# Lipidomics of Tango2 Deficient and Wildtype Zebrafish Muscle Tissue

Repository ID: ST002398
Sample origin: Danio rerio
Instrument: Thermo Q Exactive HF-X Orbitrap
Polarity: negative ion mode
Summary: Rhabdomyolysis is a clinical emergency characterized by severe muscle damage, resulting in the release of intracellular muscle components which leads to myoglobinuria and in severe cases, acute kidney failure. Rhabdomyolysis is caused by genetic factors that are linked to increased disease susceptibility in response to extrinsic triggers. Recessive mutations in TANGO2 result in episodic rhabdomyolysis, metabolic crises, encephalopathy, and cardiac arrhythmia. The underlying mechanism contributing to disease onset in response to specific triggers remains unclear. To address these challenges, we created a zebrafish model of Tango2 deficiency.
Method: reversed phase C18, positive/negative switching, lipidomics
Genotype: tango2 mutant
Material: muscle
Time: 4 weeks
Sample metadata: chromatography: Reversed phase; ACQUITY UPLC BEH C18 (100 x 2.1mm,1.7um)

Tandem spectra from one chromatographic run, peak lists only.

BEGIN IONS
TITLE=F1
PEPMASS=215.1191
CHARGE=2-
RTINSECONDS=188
60.5668 31
116.9947 31
125.8725 999
126.8803 79
128.9950 75
157.8627 288
159.0417 44
166.9919 129
170.8699 43
182.8588 94
194.9875 219
195.0057 42
197.1183 43
219.1236 77
END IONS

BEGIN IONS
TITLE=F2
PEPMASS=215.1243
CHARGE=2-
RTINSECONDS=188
125.8724 999
126.8804 79
128.9949 55
153.1275 39
157.8626 257
159.0421 44
166.9926 94
170.8708 37
182.8592 98
194.9871 173
195.0061 44
197.1175 45
215.1282 89
219.1275 90
END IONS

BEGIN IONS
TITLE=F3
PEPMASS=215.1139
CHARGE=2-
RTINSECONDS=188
116.9948 44
122.8933 47
125.8725 999
126.8801 81
128.9948 62
153.1282 62
157.8625 286
159.0418 64
166.9917 131
182.8590 74
186.8969 46
194.9871 195
195.0064 55
219.1273 76
END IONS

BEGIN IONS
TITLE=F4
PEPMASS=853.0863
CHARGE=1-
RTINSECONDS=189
60.9207 511
67.0961 203
213.0138 218
294.0875 232
412.3554 204
448.2580 213
486.9238 215
701.6454 265
853.0849 999
END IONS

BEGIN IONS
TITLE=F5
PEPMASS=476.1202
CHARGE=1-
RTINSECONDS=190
60.9210 50
125.8726 540
126.8803 255
141.8672 100
155.8828 48
157.8624 134
159.8787 39
168.8911 81
301.7029 41
403.0908 999
476.1215 41
END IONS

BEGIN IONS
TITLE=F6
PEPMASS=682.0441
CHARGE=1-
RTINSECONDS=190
78.9581 999
143.0112 160
213.0144 287
229.0087 59
285.1264 112
301.7056 110
341.7405 51
447.1374 65
453.0339 759
476.6938 52
650.0607 124
653.2993 106
654.3032 105
682.0468 388
END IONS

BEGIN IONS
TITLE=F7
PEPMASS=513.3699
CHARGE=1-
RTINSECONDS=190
60.9219 34
160.8421 57
224.0710 42
288.2932 999
301.7030 42
END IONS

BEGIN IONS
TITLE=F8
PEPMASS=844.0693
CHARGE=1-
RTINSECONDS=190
60.9174 999
70.0181 306
162.8009 393
677.4290 354
701.7497 409
701.8660 497
746.6017 439
753.8717 392
844.0596 423
END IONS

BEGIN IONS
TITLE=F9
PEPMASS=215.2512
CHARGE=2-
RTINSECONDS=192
122.8936 30
125.8725 999
126.8804 82
128.9953 43
157.8627 250
159.0422 33
166.9925 91
170.8709 41
182.8592 58
194.9875 138
195.0080 37
197.1183 30
END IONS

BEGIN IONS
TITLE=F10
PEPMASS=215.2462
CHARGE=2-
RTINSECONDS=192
122.8931 31
125.8725 999
126.8806 79
128.9952 43
153.1285 37
157.8626 256
166.9925 87
170.8716 42
182.8601 43
194.9877 143
195.0070 46
197.1183 34
219.1220 70
END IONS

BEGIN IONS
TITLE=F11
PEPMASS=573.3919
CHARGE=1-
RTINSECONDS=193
224.0692 68
288.2932 999
513.3713 173
END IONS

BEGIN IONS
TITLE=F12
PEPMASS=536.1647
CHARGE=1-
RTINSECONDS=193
76.0580 125
103.9194 274
122.8935 408
141.9119 206
148.9097 669
162.8385 132
165.9124 105
180.9356 999
189.9490 125
219.1289 525
329.7862 107
403.3356 117
419.1437 632
463.1361 243
END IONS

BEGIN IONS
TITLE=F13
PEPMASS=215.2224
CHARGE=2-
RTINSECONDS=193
116.9951 30
122.8938 42
125.8725 999
126.8805 60
128.9955 41
157.8624 239
166.9922 93
170.8707 46
182.8603 69
194.9874 142
195.0071 40
219.1203 55
END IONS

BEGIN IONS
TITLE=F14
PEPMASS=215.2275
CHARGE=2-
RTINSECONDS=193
125.8724 999
126.8800 81
128.9949 36
157.8626 272
159.0428 38
166.9920 90
170.8709 37
182.8600 51
194.9882 168
195.0071 37
END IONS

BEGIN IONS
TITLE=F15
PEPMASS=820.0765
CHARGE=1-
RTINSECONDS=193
60.9154 231
60.9184 284
67.9716 139
341.7841 174
391.7698 152
426.8695 158
515.6535 160
702.1527 219
702.2650 186
820.0712 999
END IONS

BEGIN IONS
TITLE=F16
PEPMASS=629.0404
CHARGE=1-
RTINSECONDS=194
118.0423 14
162.8391 19
176.1092 16
191.0409 16
219.0240 66
416.0352 19
454.3655 16
521.0222 28
609.0325 26
622.2881 17
629.0395 999
END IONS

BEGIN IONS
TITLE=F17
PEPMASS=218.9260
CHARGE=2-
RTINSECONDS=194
60.6179 178
129.8665 269
154.9917 172
160.8419 977
170.9866 409
174.9899 999
175.0374 258
178.9924 614
184.8757 191
190.9908 321
198.9817 457
199.0008 584
201.8346 354
202.8869 219
END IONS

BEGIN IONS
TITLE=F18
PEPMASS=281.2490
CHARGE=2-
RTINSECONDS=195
60.6221 19
69.5939 8
88.6419 8
96.9592 14
103.9046 8
166.9916 9
194.9870 16
217.6000 47
232.9836 24
240.9886 81
241.2191 8
252.9892 15
260.9987 58
281.2490 999
END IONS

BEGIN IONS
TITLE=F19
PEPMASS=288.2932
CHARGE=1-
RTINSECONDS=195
89.0475 8
146.9588 7
160.8411 18
174.9546 8
204.2196 8
240.9889 12
248.9973 8
254.9232 8
268.9822 14
288.2929 999
END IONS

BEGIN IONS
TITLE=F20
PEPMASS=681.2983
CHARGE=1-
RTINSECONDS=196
78.9581 999
143.0109 76
213.0143 155
229.0111 84
267.0190 55
285.1270 127
301.7121 120
447.1349 87
452.0382 94
453.0334 273
484.2335 57
575.3253 60
653.3022 237
681.2989 472
END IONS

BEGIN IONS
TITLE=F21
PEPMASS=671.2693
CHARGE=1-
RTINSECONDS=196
60.9200 999
119.0190 331
301.7051 694
509.1856 406
671.2683 522
END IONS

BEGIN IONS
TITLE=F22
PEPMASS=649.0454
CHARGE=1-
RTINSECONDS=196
64.9780 13
209.7983 14
213.0144 30
423.5121 15
435.0219 195
436.8188 15
629.0399 40
649.0461 999
END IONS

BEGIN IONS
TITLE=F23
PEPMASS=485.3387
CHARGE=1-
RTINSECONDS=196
288.2932 999
END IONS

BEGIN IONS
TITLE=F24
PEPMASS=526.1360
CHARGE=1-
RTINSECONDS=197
125.8724 680
126.8803 374
141.8674 131
155.8833 67
157.8628 113
168.8915 89
215.2103 138
453.1063 999
END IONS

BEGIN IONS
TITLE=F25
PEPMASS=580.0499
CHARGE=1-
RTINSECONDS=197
78.9581 9
114.8368 6
174.9505 7
355.9662 8
367.0358 83
491.0450 12
559.0351 13
560.0469 16
580.0501 999
END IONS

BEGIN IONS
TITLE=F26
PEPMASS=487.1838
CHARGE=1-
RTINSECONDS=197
67.0977 41
73.0397 774
85.0396 82
99.8844 44
173.0582 91
188.1406 46
246.2658 43
259.1067 999
288.2926 85
289.2963 127
290.2985 76
446.9908 47
467.0065 62
487.1827 692
END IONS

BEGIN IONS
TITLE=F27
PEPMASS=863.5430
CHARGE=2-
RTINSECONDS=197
169.3970 372
193.6046 381
202.8660 372
213.0139 403
301.6539 587
367.0133 666
435.0199 999
521.0116 422
580.0419 527
650.0620 628
701.8257 580
1042.3708 428
END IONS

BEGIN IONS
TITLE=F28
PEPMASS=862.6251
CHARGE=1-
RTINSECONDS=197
60.9175 914
84.0377 358
213.0146 999
250.8648 355
252.1171 423
266.2697 411
269.9431 350
273.7516 367
301.7103 849
462.8900 411
701.9509 378
END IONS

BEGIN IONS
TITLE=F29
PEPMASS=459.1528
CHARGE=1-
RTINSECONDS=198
218.9957 69
245.0909 999
459.1528 260
END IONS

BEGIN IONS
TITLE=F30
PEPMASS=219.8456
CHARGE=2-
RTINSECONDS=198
60.7388 5
129.8666 20
160.8415 51
161.8557 7
184.8773 15
201.8350 27
201.8787 8
202.8867 16
215.9829 19
216.0095 15
219.8455 999
END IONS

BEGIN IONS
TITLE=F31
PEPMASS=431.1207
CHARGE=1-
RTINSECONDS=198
60.9274 41
128.8773 50
143.0498 48
160.8419 43
173.0578 430
187.0983 55
199.0374 680
215.9662 119
216.0031 127
231.0111 80
231.0753 999
350.9834 39
390.9953 108
411.0012 143
END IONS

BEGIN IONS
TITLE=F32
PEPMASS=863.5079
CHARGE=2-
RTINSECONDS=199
133.6715 156
213.0140 179
215.6562 697
215.6827 999
260.7371 175
367.0149 239
435.0200 584
551.2548 168
557.3592 184
609.0273 164
846.4450 175
1189.0432 163
1307.4102 165
END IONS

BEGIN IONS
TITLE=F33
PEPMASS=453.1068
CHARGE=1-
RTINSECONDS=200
125.8726 431
126.8803 999
139.8879 54
157.8625 80
183.8786 59
219.1356 39
255.2334 144
256.2370 88
380.0910 31
453.1055 966
END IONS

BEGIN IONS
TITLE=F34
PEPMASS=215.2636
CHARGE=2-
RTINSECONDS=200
60.9221 30
116.9950 31
125.8725 999
126.8801 89
128.9951 49
153.1281 48
157.8625 250
159.0421 42
166.9923 124
170.8709 43
182.8587 72
194.9881 205
195.0064 40
END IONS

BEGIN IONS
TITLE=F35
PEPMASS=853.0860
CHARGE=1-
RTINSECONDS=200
65.0219 158
219.1148 546
544.1418 175
733.9578 156
853.0865 999
END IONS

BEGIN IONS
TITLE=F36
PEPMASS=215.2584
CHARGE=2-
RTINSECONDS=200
116.9953 35
122.8935 39
125.8725 999
126.8802 91
128.9953 47
153.1279 55
157.8626 257
159.0426 51
166.9921 111
170.8711 40
182.8593 75
194.9875 203
197.1189 34
219.1142 81
END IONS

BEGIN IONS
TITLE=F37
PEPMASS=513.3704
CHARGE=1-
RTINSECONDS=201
78.9581 63
224.0696 91
288.2931 999
513.3745 52
END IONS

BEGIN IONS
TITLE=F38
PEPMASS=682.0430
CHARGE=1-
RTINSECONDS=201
60.9198 103
60.9228 133
62.0414 90
78.9580 999
136.9865 75
143.0107 142
209.9826 72
213.0146 379
285.1263 97
301.7083 160
453.0340 946
650.0536 152
653.3046 126
682.0440 436
END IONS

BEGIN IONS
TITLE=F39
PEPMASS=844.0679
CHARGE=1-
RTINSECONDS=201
158.0681 869
218.7630 879
318.3530 999
416.3765 918
END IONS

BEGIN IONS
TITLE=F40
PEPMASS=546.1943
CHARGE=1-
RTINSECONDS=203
103.9194 122
146.9744 464
150.0404 102
190.9650 387
281.2491 100
349.2745 999
429.1796 108
END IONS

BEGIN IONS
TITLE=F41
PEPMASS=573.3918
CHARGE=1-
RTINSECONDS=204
78.9580 43
224.0688 98
288.2932 999
513.3696 312
END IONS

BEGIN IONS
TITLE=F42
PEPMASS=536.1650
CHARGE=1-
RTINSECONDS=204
78.9580 116
103.9193 222
122.8933 466
135.9006 110
141.9114 201
148.9096 604
178.9201 126
180.9357 999
182.9066 98
189.9477 122
329.7868 148
417.1298 131
419.1456 554
463.1369 237
END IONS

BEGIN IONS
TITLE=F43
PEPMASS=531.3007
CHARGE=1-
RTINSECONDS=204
60.9212 47
96.9591 66
129.8667 65
130.8745 35
161.8565 17
180.2114 18
301.7092 34
458.1028 103
531.3009 999
END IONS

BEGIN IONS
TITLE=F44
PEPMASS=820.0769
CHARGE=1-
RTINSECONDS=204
150.1951 136
574.3957 146
627.5730 156
646.6369 136
820.0739 999
END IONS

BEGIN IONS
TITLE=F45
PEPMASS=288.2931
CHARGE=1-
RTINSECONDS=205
160.8414 11
240.9909 5
248.9967 9
268.9814 9
288.2931 999
END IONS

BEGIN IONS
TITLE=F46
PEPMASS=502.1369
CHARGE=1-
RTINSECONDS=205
125.8724 554
126.8802 226
141.8676 116
155.8830 60
157.8626 132
159.8792 30
168.8914 94
219.0193 55
429.1060 999
502.1341 33
END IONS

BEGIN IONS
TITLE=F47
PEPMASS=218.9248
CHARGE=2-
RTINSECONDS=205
60.9251 169
129.8670 187
132.9896 187
160.8420 542
170.9868 349
174.9894 869
175.0370 280
178.9925 520
190.9908 242
198.9820 503
198.9997 499
201.8345 368
215.0554 274
215.0807 999
END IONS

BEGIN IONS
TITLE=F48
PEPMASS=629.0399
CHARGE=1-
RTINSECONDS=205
60.9213 34
215.0633 276
301.7035 35
609.0264 19
629.0394 999
END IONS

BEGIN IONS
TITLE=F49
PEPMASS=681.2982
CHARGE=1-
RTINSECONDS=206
78.9580 999
139.1290 49
145.0541 56
213.0143 63
222.1212 62
285.1260 124
398.7975 53
452.0367 111
453.0349 163
476.3911 51
507.4141 64
552.3658 75
653.3032 205
681.2983 433
END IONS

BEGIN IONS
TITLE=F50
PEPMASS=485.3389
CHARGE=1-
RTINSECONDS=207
78.9581 32
196.0376 70
288.2931 999
485.3393 49
END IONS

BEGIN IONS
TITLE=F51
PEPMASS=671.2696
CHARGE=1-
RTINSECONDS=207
60.9221 912
66.9362 415
70.0014 380
139.1747 412
241.2569 493
425.8035 501
671.2696 999
END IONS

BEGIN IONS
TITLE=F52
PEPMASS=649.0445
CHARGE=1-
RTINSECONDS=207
60.9180 36
65.0151 15
183.9231 16
213.0155 32
367.0196 20
435.0231 206
580.0470 26
629.0372 40
649.0460 999
END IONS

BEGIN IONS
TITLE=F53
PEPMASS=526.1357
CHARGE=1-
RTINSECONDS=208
125.8725 699
126.8804 359
141.8674 102
155.8829 57
157.8628 107
159.8782 36
168.8917 79
215.1974 175
215.2234 36
453.1068 999
END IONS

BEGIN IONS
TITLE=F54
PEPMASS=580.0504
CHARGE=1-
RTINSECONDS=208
53.9060 9
71.9913 7
78.9582 10
245.2384 9
278.1903 8
301.7007 15
345.8531 8
347.0309 10
367.0358 90
471.0298 9
491.0437 15
559.0380 17
560.0422 20
580.0504 999
END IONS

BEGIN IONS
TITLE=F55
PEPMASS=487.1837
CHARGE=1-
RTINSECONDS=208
60.9204 47
73.0397 781
78.9582 103
85.0398 82
140.0110 52
173.0586 98
196.0385 100
259.1068 999
288.2932 416
289.2964 886
289.3297 72
290.2994 478
446.9932 56
487.1837 636
END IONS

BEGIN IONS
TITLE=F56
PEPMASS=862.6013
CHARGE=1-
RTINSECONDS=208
130.0320 226
205.7732 222
213.0144 420
219.1235 999
318.9238 215
529.8433 244
END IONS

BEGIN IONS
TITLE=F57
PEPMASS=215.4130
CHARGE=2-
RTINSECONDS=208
125.8724 999
126.8801 82
128.9952 37
153.1285 31
157.8624 244
159.0422 34
166.9926 74
182.8601 57
194.9876 164
195.0074 35
219.1067 73
END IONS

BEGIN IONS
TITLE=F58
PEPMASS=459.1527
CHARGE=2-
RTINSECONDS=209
219.1147 83
245.0909 999
459.1525 292
END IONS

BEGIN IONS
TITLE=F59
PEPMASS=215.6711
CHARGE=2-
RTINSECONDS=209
125.8725 999
126.8799 84
157.8625 276
159.0425 35
166.9916 49
170.8692 33
194.9872 82
195.0065 33
219.1166 72
END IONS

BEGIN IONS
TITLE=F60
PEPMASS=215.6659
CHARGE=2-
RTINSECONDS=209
60.7376 34
125.8724 999
126.8801 83
157.8624 237
166.9930 36
170.8706 38
194.9873 82
END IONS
